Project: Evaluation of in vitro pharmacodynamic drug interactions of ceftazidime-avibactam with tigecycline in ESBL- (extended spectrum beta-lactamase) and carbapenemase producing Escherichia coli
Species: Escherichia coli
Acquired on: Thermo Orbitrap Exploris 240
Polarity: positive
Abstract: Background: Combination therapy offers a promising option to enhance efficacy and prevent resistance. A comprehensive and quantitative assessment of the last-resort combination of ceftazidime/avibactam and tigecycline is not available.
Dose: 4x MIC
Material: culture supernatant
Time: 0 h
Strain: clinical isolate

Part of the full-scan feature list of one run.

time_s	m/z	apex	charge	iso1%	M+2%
129	170.0810	1.4e6	-	-	-
129	269.1857	8.2e5	-	-	-
129	714.4271	7.0e5	1	48	-
130	211.1439	2.6e6	-	-	-
130	343.2356	2.3e6	-	-	-
130	364.2203	1.5e6	-	-	-
130	380.1943	1.4e6	-	-	-
130	183.1490	1.4e6	1	16	-
130	369.2130	7.7e5	-	-	-
131	392.1813	2.9e6	1	19	-
131	277.1217	1.1e6	-	-	-
131	123.0915	8.2e5	-	-	-
131	673.4478	7.4e5	-	-	-
131	705.4512	6.8e5	1	64	-
132	592.3810	2.4e6	1	26	-
132	456.2337	1.7e6	1	18	-
132	102.1024	1.3e6	-	-	-
132	414.2788	1.2e6	-	-	-
132	203.1388	7.6e5	-	-	-
133	657.4535	4.2e6	1	37	-
133	570.3852	1.9e6	1	33	-
133	712.4110	1.6e6	1	38	-
133	279.1618	1.1e6	-	-	-
133	323.1385	7.7e5	-	-	-
134	669.4534	4.8e6	1	32	-
134	372.1842	2.7e6	-	-	-
134	408.2489	2.5e6	1	16	-
134	306.1444	1.5e6	1	25	-
134	647.3751	7.2e5	1	42	-
134	677.4211	6.4e5	-	-	-
135	289.1543	4.2e6	1	19	-
135	120.0806	4.1e6	1	9	-
135	649.3429	2.3e6	1	45	-
135	231.1623	1.2e6	-	-	-
135	271.1650	1.1e6	-	-	-
135	780.5213	8.7e5	1	50	-
135	303.1699	7.3e5	-	-	-
135	557.3327	7.2e5	-	-	-
135	497.2422	6.0e5	-	-	-
136	215.1024	1.2e6	-	-	-
